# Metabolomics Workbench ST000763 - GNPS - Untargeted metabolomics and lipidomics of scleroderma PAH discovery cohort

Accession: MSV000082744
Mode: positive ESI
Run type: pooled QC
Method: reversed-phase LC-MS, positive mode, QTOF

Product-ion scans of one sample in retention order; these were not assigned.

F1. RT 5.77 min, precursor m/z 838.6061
Peak m/z  abundance
===================
780.5507  100.0
838.6025  17.9
184.0729  11.4
578.5178  2.2

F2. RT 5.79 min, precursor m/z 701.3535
Peak m/z  abundance
===================
184.0717  100.0

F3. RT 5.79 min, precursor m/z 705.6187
Peak m/z  abundance
===================
184.0735  100.0
185.0767  50.2
186.0782  23.6
687.5681  7.6
125.0003  4.8
703.3278  2.7
86.0984   2.1

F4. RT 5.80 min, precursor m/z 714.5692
Peak m/z  abundance
===================
703.5720  100.0
184.0743  36.6
666.4832  36.0
573.4859  24.7
542.4911  22.2
704.5744  10.2
667.4973  2.1

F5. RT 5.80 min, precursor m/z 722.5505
Peak m/z  abundance
===================
722.5468  100.0
520.5099  8.2
502.4970  6.8
693.0059  6.2
682.4550  2.6
184.0739  2.1
462.7947  1.9
280.2634  1.5
693.5075  1.1
652.4459  0.9
720.2435  0.8
638.4250  0.8
631.0190  0.5

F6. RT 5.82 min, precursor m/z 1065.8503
Peak m/z  abundance
===================
703.5717  100.0
725.5547  69.2
1065.8419 29.5
666.4856  15.5
184.0730  11.6
726.5536  8.7
704.5784  6.2

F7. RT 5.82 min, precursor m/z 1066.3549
Peak m/z  abundance
===================
703.5710  100.0
725.5534  83.2
704.5785  72.4
1066.3450 68.7
726.5560  36.7
184.0737  31.3
666.4798  25.3
705.5729  11.8
542.4865  11.5
703.6193  9.0
727.5637  4.8
667.4908  4.2
185.0765  3.1
667.4659  2.6

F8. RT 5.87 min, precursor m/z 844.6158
Peak m/z  abundance
===================
844.6141  100.0
757.5571  15.6
264.2690  7.5
744.5513  5.4
520.5095  4.8
502.4970  4.6
184.0730  3.3
786.5857  3.2
756.5488  2.5
785.4550  2.1
661.4289  1.5
504.5157  1.5
282.2812  0.8
745.5521  0.6
490.4983  0.6

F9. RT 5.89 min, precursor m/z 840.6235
Peak m/z  abundance
===================
782.5662  100.0
184.0728  12.9

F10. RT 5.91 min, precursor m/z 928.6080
Peak m/z  abundance
===================
651.5333  100.0
911.5784  9.3
911.5482  8.2
184.0739  7.7
625.5012  4.9
341.3077  3.5
910.5504  3.4
752.5908  3.1
623.4933  2.8
893.6553  2.8
910.6675  2.5
911.6122  2.5
651.4772  2.4
620.3870  2.1

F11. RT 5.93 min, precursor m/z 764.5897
Peak m/z  abundance
===================
623.5026  100.0
184.0733  32.0
706.5365  9.5
337.2734  8.6

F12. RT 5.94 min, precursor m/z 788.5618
Peak m/z  abundance
===================
788.5535  100.0
730.5922  45.7
603.5338  44.8
184.0733  18.1
647.5010  15.0
729.5891  4.1
185.0774  1.8

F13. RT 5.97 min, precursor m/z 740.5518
Peak m/z  abundance
===================
740.5519  100.0
599.5024  53.7
184.0733  14.7
681.4954  1.8
557.5090  1.3

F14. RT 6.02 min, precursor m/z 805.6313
Peak m/z  abundance
===================
184.0728  100.0
746.4748  21.2
782.5606  19.4
622.4789  12.0
732.5543  11.7
645.4847  6.7
745.4803  6.3
769.4792  6.3
782.5994  6.0
769.4566  5.3
600.5015  4.9
622.5024  4.6
478.3414  4.6
803.9841  4.5
621.4800  3.7
787.6153  3.6
124.9999  3.1
745.5014  2.9

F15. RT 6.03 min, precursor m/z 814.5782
Peak m/z  abundance
===================
806.5676  100.0
629.5392  81.9
628.5374  14.5
184.0729  13.8
627.5331  9.0
673.5198  4.2
342.3083  4.0
341.3035  3.4
343.3120  2.0

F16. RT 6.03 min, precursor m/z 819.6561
Peak m/z  abundance
===================
732.5524  100.0
184.0727  23.5
808.5708  12.6
809.5756  10.6
807.5701  8.3
806.5614  5.1
810.5739  3.0
770.4724  2.9
185.0723  2.3

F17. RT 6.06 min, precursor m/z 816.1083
Peak m/z  abundance
===================
807.5699  100.0
806.5659  69.8
808.5732  68.6
184.0730  26.6
809.5792  5.7
185.0763  3.1

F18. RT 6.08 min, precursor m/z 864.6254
Peak m/z  abundance
===================
806.5656  100.0
864.6213  19.3
184.0728  10.6
540.5327  4.5
522.5226  2.3

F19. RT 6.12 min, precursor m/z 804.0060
Peak m/z  abundance
===================
745.4784  100.0
621.4843  93.3
184.0730  32.6
782.5694  32.2
783.5673  23.1
758.5693  22.6
784.5705  13.6
599.5015  6.7
146.9813  4.2
759.5740  3.5
489.2397  3.5
185.0761  3.2
802.0065  2.5
313.2713  2.3

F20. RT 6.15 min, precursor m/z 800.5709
Peak m/z  abundance
===================
800.5772  100.0
782.5634  25.5
184.0727  15.7
783.5650  9.2
784.5624  4.9
758.5529  4.7
496.3310  2.5
783.6258  1.9
717.5994  1.8
185.0768  1.6
784.5912  1.6
783.5330  1.4
226.0927  1.0

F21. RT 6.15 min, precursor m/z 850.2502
Peak m/z  abundance
===================
850.2492  100.0
355.0707  43.6
371.1006  26.4
445.1165  23.7
429.0840  13.9
281.0513  13.1
815.2057  11.6
341.0209  11.3
503.1137  6.9
266.9966  6.0
297.0842  4.4
519.1353  4.2
815.2285  3.4
223.0637  3.1
790.6010  2.7
577.1143  1.9
147.0685  1.8
790.5256  1.4

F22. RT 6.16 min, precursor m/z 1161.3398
Peak m/z  abundance
===================
782.5614  100.0
758.5632  47.9
781.5578  13.0
780.5471  12.9
783.5684  12.9
759.5708  10.2
1161.3372 9.5
804.5471  9.5
805.5521  8.1
184.0723  7.6
806.5596  2.5
721.4734  2.4
784.5790  2.0

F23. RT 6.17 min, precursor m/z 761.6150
Peak m/z  abundance
===================
184.0738  100.0
185.0770  48.2
186.0784  37.6
187.0812  5.3
759.1459  3.9
125.0004  3.8

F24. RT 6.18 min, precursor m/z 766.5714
Peak m/z  abundance
===================
758.5673  100.0
766.5643  73.0
625.5084  34.1
184.0733  22.3
624.5065  3.9
623.4987  2.4

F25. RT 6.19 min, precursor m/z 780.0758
Peak m/z  abundance
===================
759.5714  100.0
721.4772  73.0
758.5713  66.1
760.5737  53.9
597.4854  51.3
184.0734  46.8
575.5039  12.7
146.9807  5.6
185.0755  5.6

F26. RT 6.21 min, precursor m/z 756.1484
Peak m/z  abundance
===================
184.0728  100.0
185.0775  6.5
731.5765  3.9
753.5680  3.2
738.5870  3.1
500.3184  2.6
753.6048  2.4
86.0986   2.1

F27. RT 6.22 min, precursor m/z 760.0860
Peak m/z  abundance
===================
184.0727  100.0
185.0759  26.2
124.9999  5.2
186.0773  4.3
86.0978   2.4

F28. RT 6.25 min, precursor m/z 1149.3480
Peak m/z  abundance
===================
758.5668  100.0
1149.3345 50.8
780.5467  46.4
781.5466  43.9
759.5707  42.6
782.5604  28.5
760.5692  11.9
184.0723  11.1
722.4701  5.8
721.4741  3.5
597.4843  3.4
732.5613  3.2
808.5911  2.6
598.4677  2.3
756.1235  2.2

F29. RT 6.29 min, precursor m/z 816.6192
Peak m/z  abundance
===================
758.5638  100.0
184.0730  33.7
631.5542  10.5
808.5824  10.4

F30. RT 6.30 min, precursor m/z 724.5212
Peak m/z  abundance
===================
724.5219  100.0
583.5093  54.2
337.2742  18.9
388.2617  10.3
359.2625  2.1
460.2777  2.0
668.3412  1.8
365.2679  1.7
360.2732  1.4
361.2710  1.2
360.2516  1.2

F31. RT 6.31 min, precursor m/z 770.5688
Peak m/z  abundance
===================
770.5685  100.0
581.5385  57.2
184.0741  16.9
580.5371  9.6
579.5366  8.0
753.5587  4.4
768.1078  1.5

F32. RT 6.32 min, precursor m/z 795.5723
Peak m/z  abundance
===================
784.5837  100.0
795.5786  58.9
184.0737  24.3
747.4951  14.6
623.5027  11.9
785.5820  8.4
785.6064  4.7
601.5178  4.1
782.5592  3.9
790.5718  3.7
786.5869  3.2
793.0275  2.1
780.5535  2.1

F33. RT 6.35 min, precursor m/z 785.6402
Peak m/z  abundance
===================
184.0733  100.0
185.0758  40.7
783.0822  13.9
125.0007  9.8
86.0988   3.9
497.3430  2.8
184.9619  2.6
602.5228  2.3

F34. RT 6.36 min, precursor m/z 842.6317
Peak m/z  abundance
===================
784.5831  100.0
842.6304  27.6
184.0739  12.6
657.5685  2.3

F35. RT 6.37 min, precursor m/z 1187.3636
Peak m/z  abundance
===================
806.5633  100.0
784.5816  79.8
1187.3547 32.0
807.5689  12.7
785.5828  12.6
747.4962  7.3
184.0746  6.5
772.5878  6.2
623.4990  5.9

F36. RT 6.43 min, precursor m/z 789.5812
Peak m/z  abundance
===================
730.4780  100.0
731.6039  58.0
184.0723  21.9
606.4918  18.5
604.5406  14.2
784.5755  6.6
729.4764  6.1
772.5825  4.3
186.0768  4.3
605.5459  3.6
146.9814  3.5
185.0768  3.5

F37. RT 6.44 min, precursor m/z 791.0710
Peak m/z  abundance
===================
605.5492  100.0
606.5515  97.2
184.0727  9.2
791.0622  5.9
650.5207  5.9
649.5193  4.0
732.6086  3.5
767.5714  2.9
339.2895  2.4

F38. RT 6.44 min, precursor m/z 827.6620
Peak m/z  abundance
===================
827.6572  100.0
184.0736  22.1
769.5753  10.6
463.3252  4.4
768.5828  2.7
810.5643  2.4
809.6627  2.2
642.5607  1.3
809.6230  1.3
611.5443  1.2
628.5394  1.1
768.5474  1.0
465.3362  0.8
506.3578  0.7
611.5154  0.6
185.0772  0.6
571.4146  0.6

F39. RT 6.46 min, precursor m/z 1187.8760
Peak m/z  abundance
===================
766.5792  100.0
772.5827  79.5
797.5656  58.3
784.5995  57.8
184.0748  55.4
809.5706  50.7
808.5867  50.7
766.5570  45.4
731.6103  38.1
784.5535  35.5
798.5584  31.8
810.6108  28.1
785.5833  26.3
809.6128  20.0
806.5413  20.0
767.5676  19.5
754.5918  19.3
753.5724  19.3

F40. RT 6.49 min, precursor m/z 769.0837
Peak m/z  abundance
===================
184.0736  100.0
185.0766  9.1
124.9999  3.3
579.5312  2.7
580.5350  2.4
627.5177  2.2
186.0779  2.2
735.5758  2.0

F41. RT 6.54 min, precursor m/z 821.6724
Peak m/z  abundance
===================
734.5653  100.0
184.0740  48.3
763.5921  11.0
185.0768  9.3
186.0777  5.9
810.5970  3.1

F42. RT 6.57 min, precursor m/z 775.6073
Peak m/z  abundance
===================
386.2773  100.0
385.2747  83.1
390.2751  54.3
634.5283  48.7
391.2802  42.5
184.0740  22.6
760.5831  20.5
768.5869  14.0
761.5880  8.2
757.5320  7.4
772.5908  6.8
509.2795  6.7
773.5940  5.0
508.2789  4.5
293.3058  4.1
185.0761  4.0
633.5228  3.8
731.4955  3.7

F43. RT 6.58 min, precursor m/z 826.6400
Peak m/z  abundance
===================
826.6393  100.0
768.5850  47.9
184.0731  21.6
185.0806  4.2
641.5502  3.9
685.5712  2.8
627.5299  1.8
767.5135  1.7
766.5751  1.0

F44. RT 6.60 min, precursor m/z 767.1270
Peak m/z  abundance
===================
626.5179  100.0
625.5157  30.8
184.0724  17.8
760.5805  2.2

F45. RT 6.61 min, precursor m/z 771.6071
Peak m/z  abundance
===================
771.6023  100.0
760.5818  41.8
184.0730  24.4
761.5844  6.9
723.4896  6.6
599.4988  4.9
185.0768  3.3
577.5182  1.5
762.5808  1.1
763.5872  0.9
186.0775  0.9
724.4879  0.8

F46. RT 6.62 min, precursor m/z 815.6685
Peak m/z  abundance
===================
759.5657  100.0
184.0736  93.5
630.5477  32.5
761.5875  15.1
185.0786  12.8
758.5632  11.7
810.6063  11.0
629.5469  9.2
757.6273  8.3
797.6508  7.0
186.0782  6.7
451.3159  6.0
759.5292  5.7
451.3403  4.8
758.5834  4.5
757.6512  3.8
756.5131  3.0

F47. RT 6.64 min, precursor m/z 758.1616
Peak m/z  abundance
===================
184.0732  100.0
185.0762  6.1
125.0001  2.5
740.6119  2.0

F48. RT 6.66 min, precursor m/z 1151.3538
Peak m/z  abundance
===================
782.5633  100.0
760.5834  90.0
1151.3590 34.5
761.5818  16.3
783.5670  11.0
723.4932  8.7
184.0746  7.8
599.4996  7.4
1023.2362 2.6
780.5510  2.5

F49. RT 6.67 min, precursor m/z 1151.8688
Peak m/z  abundance
===================
760.5806  100.0
782.5656  81.5
761.5903  75.1
783.5685  59.1
1151.8734 44.1
782.5394  20.1
784.5783  13.7
184.0736  12.6
599.5066  6.4
724.4919  5.5
723.4851  4.6
835.5939  3.8
757.5953  2.6
723.5211  2.0

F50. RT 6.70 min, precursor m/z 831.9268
Peak m/z  abundance
===================
184.0721  100.0
811.6028  53.3
810.6072  31.5
773.6093  15.0
786.5797  13.0
744.5817  11.4
748.5628  10.2
744.5939  5.7
185.0775  5.7
811.5629  5.5
186.0783  5.3
125.0018  5.0
773.4731  5.0
773.5344  5.0
648.5377  4.6
773.5814  4.0
808.6123  3.8
798.5989  3.8

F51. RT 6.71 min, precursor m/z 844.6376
Peak m/z  abundance
===================
786.5984  100.0
844.6310  39.6
184.0735  15.0

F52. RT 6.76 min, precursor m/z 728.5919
Peak m/z  abundance
===================
710.5922  100.0
548.5413  45.2
264.2703  34.1
587.5361  27.4
338.2773  21.1
339.2804  17.2
391.2807  16.4
337.2682  13.0
390.2770  10.5
392.2827  8.7
530.5291  8.5
566.5443  7.4
236.2368  7.1
585.5213  6.0
252.2677  5.2
586.5393  4.1
532.5561  2.6
587.5087  2.5

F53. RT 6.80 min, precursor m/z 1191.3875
Peak m/z  abundance
===================
786.5981  100.0
810.5959  54.1
787.6024  27.0
808.5793  20.5
809.5880  20.3
1191.3822 13.5
184.0731  8.4
788.6080  5.7
811.5982  5.4

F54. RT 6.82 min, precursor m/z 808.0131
Peak m/z  abundance
===================
787.6027  100.0
786.5938  88.7
184.0727  71.6
788.6044  37.7
749.5049  31.0
625.5138  22.0
185.0774  7.3
603.5217  4.6

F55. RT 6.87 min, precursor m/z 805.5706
Peak m/z  abundance
===================
805.5694  100.0
184.0728  12.4
746.5066  7.9
502.3278  4.3
506.3611  3.6
185.0775  3.3
620.5651  2.6
622.5402  2.6
718.5787  2.6
603.5302  2.4
663.4346  1.8
786.5991  1.7
765.4845  1.5
186.0768  1.0
718.5517  0.8
664.5460  0.8
787.6149  0.7
622.5011  0.7

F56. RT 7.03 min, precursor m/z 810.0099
Peak m/z  abundance
===================
184.0731  100.0
784.5804  14.7
750.5167  7.9
785.5734  7.3
626.5311  7.0
808.0219  5.5
782.6132  5.5
723.5565  4.2
761.6395  3.7
787.6227  3.3
125.0013  3.2
760.6292  2.6
146.9822  2.5
791.6354  2.4
625.5034  2.4
759.6180  2.2
625.5331  2.1
604.5228  2.1

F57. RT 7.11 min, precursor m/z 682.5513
Peak m/z  abundance
===================
337.2720  100.0
647.5011  68.5
361.2748  54.6
665.5206  47.6
287.2360  19.3
385.2805  13.8
665.5002  13.6
293.2262  13.4
269.2246  11.0
175.1413  8.0
203.1774  7.3
311.2385  6.8
647.5327  6.1
297.2720  5.5
335.2616  5.3
255.1797  5.1
622.3134  4.8
131.0860  4.2

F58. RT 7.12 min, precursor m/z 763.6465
Peak m/z  abundance
===================
184.0726  100.0
185.0757  35.7
761.1669  6.8
124.9999  5.5

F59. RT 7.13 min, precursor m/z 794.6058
Peak m/z  abundance
===================
794.5985  100.0
653.5473  25.2
184.0731  14.9
735.5228  1.6
526.3303  0.6

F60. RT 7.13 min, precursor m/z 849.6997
Peak m/z  abundance
===================
762.5964  100.0
184.0728  23.5
791.6276  7.0

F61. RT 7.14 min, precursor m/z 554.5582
Peak m/z  abundance
===================
536.5303  100.0
265.2719  33.8
264.2681  18.8
266.2746  16.9
518.5182  8.5
283.2831  4.5
253.2727  2.9
506.5191  2.5
534.5204  2.5
284.2857  2.4
282.2789  2.3

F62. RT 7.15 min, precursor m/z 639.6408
Peak m/z  abundance
===================
639.6343  100.0
88.1135   29.1
264.2699  11.1
622.3027  10.4
622.3301  6.6
552.5383  6.1
534.5061  4.0
534.5406  3.8
510.1992  3.7
283.2608  3.3
566.2543  3.2
311.2910  2.2
284.2677  1.3
312.2937  0.8
282.2758  0.8

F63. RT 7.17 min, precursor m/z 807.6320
Peak m/z  abundance
===================
807.6299  100.0
748.5567  21.9
624.5682  11.1
184.0724  2.2
579.5326  2.2
720.5548  1.6
504.3437  1.0
506.3563  0.7
788.6073  0.5

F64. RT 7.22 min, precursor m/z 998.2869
Peak m/z  abundance
===================
998.2824  100.0
355.0695  23.0
371.1017  20.6
429.0855  15.7
445.1192  12.5
963.2646  10.5
503.1056  8.6
341.0199  8.5
281.0512  6.7
266.9990  2.2
593.1552  2.1
223.0623  1.8
811.6749  1.7
415.0282  1.7
725.1734  1.7
519.1339  1.6
297.0797  1.4
789.6265  1.4

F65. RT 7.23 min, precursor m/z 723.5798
Peak m/z  abundance
===================
582.5417  100.0
580.5352  24.8
581.5379  13.2

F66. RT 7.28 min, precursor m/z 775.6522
Peak m/z  abundance
===================
775.6468  100.0
184.0731  21.3
732.5012  7.7
185.0765  4.8
634.5179  2.4
186.0779  1.9
757.6426  1.2
164.0094  0.8
742.5298  0.8
606.5576  0.7
497.3479  0.6
463.2171  0.6

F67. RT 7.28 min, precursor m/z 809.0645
Peak m/z  abundance
===================
749.5627  100.0
625.5682  77.0
184.0725  24.8
748.5614  24.6
784.5864  17.8
783.6395  15.3
624.5513  14.9
784.6218  11.0
624.5740  9.8
750.5745  9.3
774.5834  8.0
784.6609  7.0
725.5092  6.4
146.9797  6.3
667.5662  6.1
750.5241  5.5
626.5731  5.4
650.5799  5.3

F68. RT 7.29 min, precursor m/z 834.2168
Peak m/z  abundance
===================
834.2176  100.0
775.5741  67.0
774.5764  41.4
651.5843  33.0
355.0700  32.4
371.0996  32.3
650.5823  31.9
445.1178  18.1
429.0883  15.6
341.0166  12.1
184.0732  9.9
281.0488  7.8
266.9980  4.9
223.0624  3.1
814.6216  2.7

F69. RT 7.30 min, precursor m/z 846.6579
Peak m/z  abundance
===================
788.6124  100.0
184.0731  32.9
787.5594  2.6

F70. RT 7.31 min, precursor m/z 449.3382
Peak m/z  abundance
===================
449.3383  100.0
59.0633   86.7

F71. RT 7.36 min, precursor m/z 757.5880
Peak m/z  abundance
===================
739.6198  100.0
577.5734  41.0
236.2378  14.6
576.5615  11.3
559.5552  8.7
264.2695  6.8
184.0740  5.9
265.2727  5.5
237.2407  5.2
616.5669  5.1
595.5863  4.9
547.5619  4.2
595.5670  3.1
255.2553  3.0
614.5514  2.9
558.5717  2.4
561.5631  2.1

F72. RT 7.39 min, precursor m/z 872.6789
Peak m/z  abundance
===================
814.6291  100.0
184.0733  12.0

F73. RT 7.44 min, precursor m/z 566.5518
Peak m/z  abundance
===================
548.5353  100.0
236.2368  37.6
566.5486  21.9
264.2693  15.7
530.5334  6.2
254.2462  5.5
224.2397  3.4
531.5154  2.2

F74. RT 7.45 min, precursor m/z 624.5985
Peak m/z  abundance
===================
624.6008  100.0
589.5063  15.5
59.0627   14.2
607.5931  9.1
463.3709  7.1
327.2491  5.6
606.6019  4.1
236.2314  3.2
525.5450  2.8
519.4572  2.8
282.2768  2.1
326.2796  1.5
606.5689  1.0
339.2878  0.8
325.2670  0.7
284.2913  0.7
